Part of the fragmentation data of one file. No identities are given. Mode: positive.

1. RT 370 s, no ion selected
big peaks: [184.1000]

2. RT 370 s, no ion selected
big peaks: [184.1000]

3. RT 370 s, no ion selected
big peaks: [184.1000]

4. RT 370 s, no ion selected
big peaks: [184.1000]

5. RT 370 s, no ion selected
big peaks: [184.1000]

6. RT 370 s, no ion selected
big peaks: [346.3000]

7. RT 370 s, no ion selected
big peaks: [184.1000]

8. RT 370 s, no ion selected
big peaks: [184.1000]

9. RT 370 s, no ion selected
big peaks: [184.1000]

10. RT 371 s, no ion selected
big peaks: [184.1000]

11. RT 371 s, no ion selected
big peaks: [184.1000]

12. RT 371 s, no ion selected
big peaks: [346.3000]

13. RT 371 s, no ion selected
big peaks: [184.1000]

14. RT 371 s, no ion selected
big peaks: [184.1000]

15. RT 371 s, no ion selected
big peaks: [184.1000]

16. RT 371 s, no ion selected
big peaks: [184.1000]

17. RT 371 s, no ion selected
big peaks: [184.1000]

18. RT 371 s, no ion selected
big peaks: [346.3000]

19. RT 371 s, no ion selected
big peaks: [184.1000]

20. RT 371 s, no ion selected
big peaks: [184.1000]

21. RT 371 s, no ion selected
big peaks: [184.1000]

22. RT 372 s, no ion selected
big peaks: [184.1000]

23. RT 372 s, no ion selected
big peaks: [184.1000]

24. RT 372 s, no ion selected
big peaks: [346.3000]

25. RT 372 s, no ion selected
big peaks: [184.1000]

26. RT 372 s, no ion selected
big peaks: [184.1000]

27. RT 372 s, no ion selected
big peaks: [184.1000]

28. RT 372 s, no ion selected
big peaks: [184.1000]

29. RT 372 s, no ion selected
big peaks: [184.1000]

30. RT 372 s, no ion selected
big peaks: [346.3000]

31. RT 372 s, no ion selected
big peaks: [184.1000]

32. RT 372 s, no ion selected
big peaks: [184.1000]

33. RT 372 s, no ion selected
big peaks: [184.1000]

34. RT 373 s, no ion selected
big peaks: [184.1000]

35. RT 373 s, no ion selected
big peaks: [184.1000]

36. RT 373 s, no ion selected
big peaks: [346.3000]

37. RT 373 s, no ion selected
big peaks: [184.1000]

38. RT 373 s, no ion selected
big peaks: [184.1000]

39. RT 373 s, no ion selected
big peaks: [184.1000]

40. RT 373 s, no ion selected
big peaks: [184.1000]

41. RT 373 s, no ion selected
big peaks: [184.1000]

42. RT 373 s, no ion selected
big peaks: [346.3000]

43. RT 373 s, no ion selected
big peaks: [184.1000]

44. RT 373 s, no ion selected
big peaks: [184.1000]

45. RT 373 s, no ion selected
big peaks: [184.1000]

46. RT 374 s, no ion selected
big peaks: [184.1000]

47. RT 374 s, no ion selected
big peaks: [184.1000]

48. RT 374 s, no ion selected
big peaks: [346.3000]

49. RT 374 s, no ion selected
big peaks: [184.1000]

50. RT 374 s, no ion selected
big peaks: [184.1000]

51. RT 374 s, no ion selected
big peaks: [184.1000]

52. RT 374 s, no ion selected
big peaks: [184.1000]

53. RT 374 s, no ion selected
big peaks: [184.1000]

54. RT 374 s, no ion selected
big peaks: [346.3000]

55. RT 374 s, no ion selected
big peaks: [184.1000]

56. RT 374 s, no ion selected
big peaks: [184.1000]

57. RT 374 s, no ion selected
big peaks: [184.1000]

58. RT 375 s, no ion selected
big peaks: [184.1000]

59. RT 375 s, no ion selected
big peaks: [184.1000]

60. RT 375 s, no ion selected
big peaks: [346.3000]

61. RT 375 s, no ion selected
big peaks: [184.1000]

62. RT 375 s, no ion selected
big peaks: [184.1000]

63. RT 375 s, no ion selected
big peaks: [184.1000]

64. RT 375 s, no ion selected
big peaks: [184.1000]

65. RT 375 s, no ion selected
big peaks: [184.1000]

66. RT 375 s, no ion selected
big peaks: [346.3000]

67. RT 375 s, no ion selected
big peaks: [184.1000]

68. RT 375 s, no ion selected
big peaks: [184.1000]

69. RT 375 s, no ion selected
big peaks: [184.1000]

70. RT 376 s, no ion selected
big peaks: [184.1000]

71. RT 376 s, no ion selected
big peaks: [184.1000]

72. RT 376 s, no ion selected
big peaks: [346.3000]

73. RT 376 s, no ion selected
big peaks: [184.1000]

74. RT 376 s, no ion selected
big peaks: [184.1000]

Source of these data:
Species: Mus musculus
Instrument: Agilent 6460 QQQ
Preparation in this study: Liver extracted with 80% methanol; condensates separated by centrifugation; fractions methanol-extracted, reconstituted in 70% acetonitrile, spiked with SPLASH LIPIDOMIX; C18 reversed-phase LC, Agilent 6460 QQQ targeted.
Extract: no heat step
Method: standard dilution 1 in 20
Material: liver metabolite extract with MED1 condensates
Metabolite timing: added before incubation
Fraction: condensate
Treatment: MED1 low-complexity domain with 150 nM RNA
Title: Biomolecular condensates create phospholipid-enriched microenvironments (Part 6)
Accession: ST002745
